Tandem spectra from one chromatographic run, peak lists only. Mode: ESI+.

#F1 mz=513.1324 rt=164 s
[472.1514; 0.06 / 455.1287; 0.13 / 342.0787; 0.12 / 246.0439; 0.12 / 245.0402; 1.00 / 227.0338; 0.08 / 217.0684; 0.16 / 199.0847; 0.14 / 195.0539; 0.08 / 171.0979; 0.29 / 126.0169; 0.06 / 120.0442; 0.17 / 86.0700; 0.05 / 84.0191; 0.08]

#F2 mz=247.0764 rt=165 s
[247.0771; 1.00 / 229.0550; 0.07 / 220.0948; 0.16 / 219.0879; 0.35 / 202.0699; 0.14 / 175.0809; 0.07 / 174.0804; 0.40 / 172.0194; 0.08 / 141.0213; 0.09 / 121.0493; 0.11 / 120.0474; 0.71 / 114.0081; 0.07 / 113.0060; 0.10 / 84.0617; 0.12]

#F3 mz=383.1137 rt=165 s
[300.0742; 0.06 / 299.0681; 0.45 / 275.0745; 0.08 / 255.0907; 0.29 / 238.0708; 0.08 / 236.0536; 0.06 / 136.0499; 0.19 / 134.0340; 0.17 / 120.0477; 0.06 / 119.0298; 0.07 / 117.0408; 0.10 / 116.0387; 1.00 / 107.0310; 0.06 / 86.0729; 0.23]

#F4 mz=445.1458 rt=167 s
[399.1149; 0.28 / 384.1465; 0.12 / 383.1431; 0.61 / 286.1139; 0.15 / 263.0818; 0.18 / 245.0739; 0.21 / 236.0948; 0.11 / 235.0925; 0.56 / 229.1038; 0.68 / 217.0849; 0.31 / 155.0468; 0.19 / 136.0451; 1.00 / 127.0582; 0.14 / 120.0550; 0.13]

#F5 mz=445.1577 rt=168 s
[399.1246; 0.30 / 384.1597; 0.11 / 383.1543; 0.57 / 286.1192; 0.14 / 263.0890; 0.20 / 245.0810; 0.23 / 236.1036; 0.11 / 235.0986; 0.63 / 229.1108; 0.70 / 217.0915; 0.26 / 155.0511; 0.20 / 136.0488; 1.00 / 127.0614; 0.10 / 120.0573; 0.10]

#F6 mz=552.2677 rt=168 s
[552.2672; 0.79 / 439.2047; 0.09 / 421.1999; 0.05 / 342.1706; 0.14 / 325.1702; 0.05 / 324.1636; 0.28 / 230.1141; 0.14 / 230.0699; 0.05 / 229.1102; 1.00 / 212.1071; 0.04 / 211.1024; 0.42 / 184.1165; 0.04 / 183.1129; 0.32 / 86.0796; 0.21]

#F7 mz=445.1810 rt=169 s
[399.1453; 0.32 / 384.1784; 0.12 / 383.1746; 0.61 / 286.1360; 0.17 / 263.1021; 0.18 / 245.0931; 0.20 / 235.1107; 0.71 / 230.1254; 0.10 / 229.1227; 0.66 / 217.1024; 0.27 / 155.0601; 0.13 / 137.0595; 0.12 / 136.0562; 1.00 / 127.0690; 0.12]

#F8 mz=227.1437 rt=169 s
[227.1415; 1.00 / 211.0750; 0.04 / 200.1537; 0.03 / 199.1524; 0.20 / 183.1460; 0.03 / 183.0562; 0.03 / 182.1277; 0.15 / 154.1367; 0.18 / 114.0741; 0.06 / 98.0827; 0.05 / 98.0668; 0.02 / 87.0878; 0.03 / 86.0844; 0.57 / 86.0471; 0.02]

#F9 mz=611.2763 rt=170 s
[584.2604; 0.06 / 583.2574; 0.15 / 395.2202; 0.07 / 342.1413; 0.06 / 296.1634; 0.14 / 295.1560; 0.06 / 246.0879; 0.11 / 245.0854; 1.00 / 229.1283; 0.06 / 197.1058; 0.18 / 169.1142; 0.18 / 120.0666; 0.08 / 101.0592; 0.07 / 86.0864; 0.12]

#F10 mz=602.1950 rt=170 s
[487.1467; 0.25 / 460.1577; 0.11 / 459.1526; 0.41 / 361.1523; 0.17 / 360.1488; 0.81 / 340.0945; 0.55 / 263.1094; 0.12 / 245.1007; 0.47 / 218.1130; 0.12 / 217.1086; 1.00 / 167.0620; 0.36 / 160.0306; 0.15 / 120.0663; 0.31 / 116.0571; 0.46]

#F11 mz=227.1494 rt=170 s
[227.1486; 1.00 / 200.1577; 0.04 / 199.1595; 0.16 / 183.0707; 0.05 / 182.1328; 0.22 / 181.0783; 0.05 / 155.1435; 0.04 / 154.1408; 0.15 / 114.0791; 0.22 / 109.0124; 0.03 / 87.0890; 0.05 / 86.0866; 0.55 / 86.0261; 0.03 / 84.0677; 0.02]

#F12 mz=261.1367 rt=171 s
[261.1364; 0.77 / 233.1461; 0.18 / 217.1212; 0.04 / 216.1175; 0.11 / 189.1278; 0.05 / 188.1251; 0.11 / 132.0692; 0.04 / 129.0589; 0.04 / 121.0729; 0.07 / 120.0699; 1.00 / 114.0793; 0.05 / 113.0233; 0.05 / 103.0444; 0.05 / 86.0876; 0.17]

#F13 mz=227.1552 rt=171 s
[227.1576; 1.00 / 199.1635; 0.16 / 182.1389; 0.19 / 180.1017; 0.03 / 166.0336; 0.03 / 154.1480; 0.09 / 126.0825; 0.04 / 125.0659; 0.02 / 114.0806; 0.11 / 113.0230; 0.04 / 99.0781; 0.03 / 97.0524; 0.02 / 87.0932; 0.04 / 86.0877; 0.42]

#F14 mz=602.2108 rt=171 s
[487.1554; 0.30 / 459.1636; 0.38 / 361.1615; 0.19 / 360.1596; 0.98 / 344.1489; 0.16 / 340.1035; 0.73 / 263.1163; 0.16 / 245.1072; 0.54 / 229.1329; 0.22 / 217.1146; 1.00 / 167.0665; 0.20 / 120.0691; 0.25 / 116.0609; 0.51 / 86.0883; 0.15]

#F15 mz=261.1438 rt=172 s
[261.1447; 0.67 / 233.1502; 0.33 / 216.1235; 0.08 / 189.1376; 0.03 / 188.1323; 0.16 / 170.0961; 0.07 / 146.0863; 0.03 / 136.0674; 0.03 / 121.0747; 0.09 / 120.0734; 1.00 / 114.0836; 0.04 / 113.0257; 0.07 / 91.0487; 0.04 / 86.0904; 0.20]

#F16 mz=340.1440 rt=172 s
[340.1435; 1.00 / 325.1836; 0.09 / 312.1518; 0.03 / 235.1127; 0.06 / 234.1103; 0.69 / 233.1005; 0.06 / 219.0846; 0.06 / 213.1073; 0.04 / 212.1061; 0.27 / 185.1008; 0.05 / 168.0434; 0.11 / 116.0628; 0.27 / 107.0418; 0.08 / 86.0912; 0.04]

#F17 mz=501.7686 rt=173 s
[399.1895; 0.18 / 384.2168; 0.13 / 383.2136; 0.49 / 286.1669; 0.13 / 245.1201; 0.21 / 230.1493; 0.14 / 229.1461; 1.00 / 217.1257; 0.26 / 213.1528; 0.48 / 185.1577; 0.50 / 155.0755; 0.22 / 136.0702; 0.47 / 120.0767; 0.19 / 86.0930; 0.41]

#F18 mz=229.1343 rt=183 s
[229.1350; 0.93 / 211.1229; 0.04 / 211.0980; 0.04 / 181.0984; 0.14 / 151.0847; 0.03 / 149.0814; 0.07 / 148.0769; 1.00 / 138.0792; 0.06 / 109.0488; 0.04 / 108.0448; 0.45]

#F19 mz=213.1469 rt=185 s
[213.1471; 1.00 / 211.1430; 0.02 / 195.0786; 0.01 / 190.0258; 0.02 / 189.0329; 0.01 / 185.1074; 0.01 / 180.0346; 0.02 / 168.1321; 0.01 / 155.1519; 0.01 / 144.0808; 0.01 / 140.1493; 0.02 / 139.0033; 0.02 / 133.0712; 0.01 / 86.0982; 0.02]

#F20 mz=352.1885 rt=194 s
[352.1868; 0.48 / 236.1098; 0.11 / 235.1077; 1.00 / 207.1163; 0.04 / 180.1192; 0.08 / 179.1190; 0.71 / 137.1071; 0.04 / 123.0560; 0.12 / 84.0442; 0.04]

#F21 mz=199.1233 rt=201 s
[199.1248; 1.00 / 197.0832; 0.03 / 184.0995; 0.04 / 183.0908; 0.04 / 182.0907; 0.05 / 168.0851; 0.03 / 158.0685; 0.03 / 154.0643; 0.03 / 142.0570; 0.04 / 139.0407; 0.03 / 138.0929; 0.03 / 129.0718; 0.06 / 121.0807; 0.07 / 91.0543; 0.03]

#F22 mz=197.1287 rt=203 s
[197.1308; 1.00 / 185.0819; 0.07 / 184.1014; 0.07 / 181.0769; 0.07 / 180.0992; 0.06 / 174.9712; 0.08 / 169.1251; 0.08 / 155.0979; 0.08 / 152.1050; 0.06 / 141.1384; 0.08 / 124.1120; 0.08 / 113.0721; 0.06 / 96.0456; 0.07 / 84.0786; 0.06]

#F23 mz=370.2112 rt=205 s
[302.1320; 0.08 / 301.1300; 0.67 / 274.1391; 0.15 / 273.1350; 1.00 / 230.1602; 0.08 / 229.1560; 0.63 / 211.1428; 0.09 / 207.0604; 0.06 / 206.0559; 0.40 / 183.1500; 0.20 / 179.0617; 0.06 / 178.0616; 0.44 / 160.0496; 0.07 / 86.0961; 0.15]

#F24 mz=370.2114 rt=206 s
[302.1325; 0.13 / 301.1299; 0.73 / 274.1389; 0.17 / 273.1352; 1.00 / 242.1431; 0.07 / 230.1604; 0.08 / 229.1557; 0.93 / 211.1451; 0.08 / 206.0569; 0.37 / 183.1481; 0.14 / 178.0615; 0.47 / 160.0486; 0.06 / 120.0833; 0.05 / 86.0962; 0.16]

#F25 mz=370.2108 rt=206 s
[302.1338; 0.17 / 301.1318; 0.82 / 274.1377; 0.17 / 273.1324; 0.99 / 259.1431; 0.12 / 241.1526; 0.11 / 229.1553; 1.00 / 211.1452; 0.20 / 206.0580; 0.59 / 188.0412; 0.08 / 183.1472; 0.14 / 178.0623; 0.45 / 160.0507; 0.12 / 86.0951; 0.09]

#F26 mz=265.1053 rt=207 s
[265.1074; 1.00 / 252.0965; 0.07 / 251.0858; 0.07 / 250.1236; 0.07 / 242.0347; 0.07 / 210.1150; 0.27 / 193.0829; 0.12 / 172.0710; 0.08 / 154.0508; 0.07 / 150.1422; 0.07 / 138.0533; 0.06 / 132.0285; 0.07 / 113.0590; 0.06 / 99.0388; 0.08]

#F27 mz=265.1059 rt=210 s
[265.1042; 1.00 / 253.1089; 0.15 / 250.0761; 0.17 / 246.0480; 0.17 / 225.0332; 0.15 / 219.1645; 0.18 / 214.9006; 0.13 / 210.9519; 0.13 / 203.1835; 0.16 / 189.0184; 0.12 / 178.0812; 0.19 / 155.0793; 0.13 / 154.0184; 0.12 / 142.0518; 0.16]

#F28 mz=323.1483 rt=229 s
[323.1477; 1.00 / 318.1063; 0.12 / 303.1308; 0.10 / 297.0628; 0.10 / 277.1340; 0.09 / 276.9953; 0.10 / 223.1705; 0.10 / 219.0941; 0.08 / 216.0043; 0.09 / 205.0109; 0.10 / 169.0944; 0.08 / 147.0809; 0.11 / 134.0634; 0.10 / 133.0963; 0.12]

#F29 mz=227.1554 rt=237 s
[227.1570; 1.00 / 197.1145; 0.11 / 181.9553; 0.10 / 181.0973; 0.25 / 179.0196; 0.11 / 167.1396; 0.10 / 139.0936; 0.11 / 134.0353; 0.12 / 129.0666; 0.13 / 125.0738; 0.15 / 121.0771; 0.21 / 117.9869; 0.10 / 95.0539; 0.10 / 81.0542; 0.09]

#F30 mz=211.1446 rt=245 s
[211.1458; 1.00 / 208.1034; 0.06 / 189.0902; 0.04 / 183.1532; 0.19 / 155.1559; 0.08 / 154.0707; 0.04 / 136.0390; 0.04 / 124.0793; 0.04 / 114.0898; 0.08 / 112.0265; 0.04 / 98.0597; 0.07 / 94.1037; 0.04 / 86.0961; 0.19 / 84.9581; 0.08]

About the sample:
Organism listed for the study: Escherichia coli
MS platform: maXis 4G
Study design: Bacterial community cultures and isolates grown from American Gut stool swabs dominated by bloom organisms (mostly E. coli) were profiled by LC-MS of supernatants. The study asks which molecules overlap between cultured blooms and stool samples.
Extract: solid-phase extraction, methanol eluate
Material: culture supernatant
Medium: tryptic soy broth
Title: AMG Bloom Attack
